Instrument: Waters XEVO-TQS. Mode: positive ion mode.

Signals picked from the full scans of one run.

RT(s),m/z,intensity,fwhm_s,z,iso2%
282,174.287,9.3e6,18,-,-
282,162.248,9.1e6,65,-,-
282,161.992,8.9e6,22,-,-
282,102.177,8.8e6,24,-,-
282,82.708,8.6e6,24,-,-
282,143.356,8.4e6,35,-,-
284,82.900,1.3e7,80,-,-
284,102.113,1.1e7,39,-,-
284,87.959,1.0e7,61,-,-
289,218.921,9.6e6,10,-,-
291,219.241,8.3e6,8,-,-
291,196.957,7.8e6,10,-,-
293,218.857,7.7e6,8,-,-
299,56.321,1.3e7,10,-,-
299,171.085,1.2e7,283,-,-
299,84.373,1.2e7,10,-,-
299,141.178,1.1e7,122,-,-
299,143.164,1.1e7,202,-,-
299,128.498,1.0e7,18,-,-
299,84.885,1.0e7,18,-,-
299,173.903,9.9e6,39,-,-
299,148.863,9.0e6,24,-,-
299,103.010,8.9e6,33,-,-
299,145.789,8.8e6,22,-,-
301,55.937,1.7e7,10,-,-
301,61.381,1.7e7,12,-,-
301,83.348,1.4e7,10,-,-
301,119.404,1.3e7,12,-,-
301,130.484,1.2e7,31,-,-
301,120.941,1.2e7,155,-,-
301,72.012,1.1e7,57,-,-
301,139.257,1.1e7,55,-,-
301,140.922,1.1e7,128,-,-
301,85.269,1.1e7,12,-,-
301,146.174,1.1e7,53,-,-
301,170.957,1.1e7,312,-,-
301,127.282,1.1e7,37,-,-
301,97.438,1.0e7,10,-,-
301,125.232,1.0e7,24,-,-
301,100.320,1.0e7,14,-,-
301,88.215,1.0e7,57,-,-
301,159.238,1.0e7,37,-,-
301,146.110,1.0e7,31,-,-
301,145.597,9.9e6,10,-,-
301,158.918,9.5e6,33,-,-
301,82.708,9.4e6,39,-,-
301,154.947,9.0e6,22,-,-
301,132.661,8.8e6,24,-,-
301,142.075,8.8e6,53,-,-
301,102.945,8.5e6,33,-,-
301,114.793,8.5e6,27,-,-
301,157.317,8.1e6,16,-,-
303,55.681,1.4e7,33,-,-
303,138.553,1.4e7,10,-,-
303,116.394,1.2e7,12,-,-
303,59.331,1.2e7,10,-,-
303,126.385,1.1e7,16,-,-
303,160.327,1.1e7,22,-,-
303,146.750,1.1e7,49,-,-
303,128.883,1.0e7,39,-,-
303,142.203,1.0e7,43,-,-
303,98.398,1.0e7,12,-,-
303,130.548,9.9e6,59,-,-
303,116.074,9.8e6,27,-,-
303,112.232,9.7e6,18,-,-
303,118.188,9.6e6,59,-,-
303,179.602,9.6e6,10,-,-
303,117.867,8.9e6,31,-,-
303,192.282,8.9e6,31,-,-
305,56.065,1.9e7,12,-,-
305,56.001,1.8e7,18,-,-
305,60.420,1.8e7,10,-,-
305,55.616,1.5e7,10,-,-
305,59.459,1.3e7,10,-,-
305,116.458,1.2e7,12,-,-
305,121.134,1.2e7,259,-,-
305,140.858,1.2e7,202,-,-
305,88.151,1.1e7,57,-,-
305,177.425,1.1e7,51,-,-
305,143.228,1.0e7,53,-,-
305,88.087,1.0e7,29,-,-
305,58.947,1.0e7,10,-,-
305,59.139,1.0e7,10,-,-
305,114.986,1.0e7,71,-,-
305,159.942,1.0e7,59,-,-
305,160.006,1.0e7,16,-,-
305,141.883,9.8e6,106,-,-
305,117.931,9.8e6,22,-,-
305,145.533,9.7e6,14,-,-
305,161.671,9.6e6,31,-,-
305,72.140,9.6e6,10,-,-
305,146.302,9.5e6,24,-,-
305,155.011,9.1e6,29,-,-
305,116.138,9.0e6,57,-,-
305,149.055,8.9e6,27,-,-
305,140.794,8.3e6,45,-,-
307,125.104,1.0e7,39,-,-
307,97.630,9.5e6,16,-,-
311,113.769,6.6e6,8,-,-
313,98.591,6.1e6,8,-,-
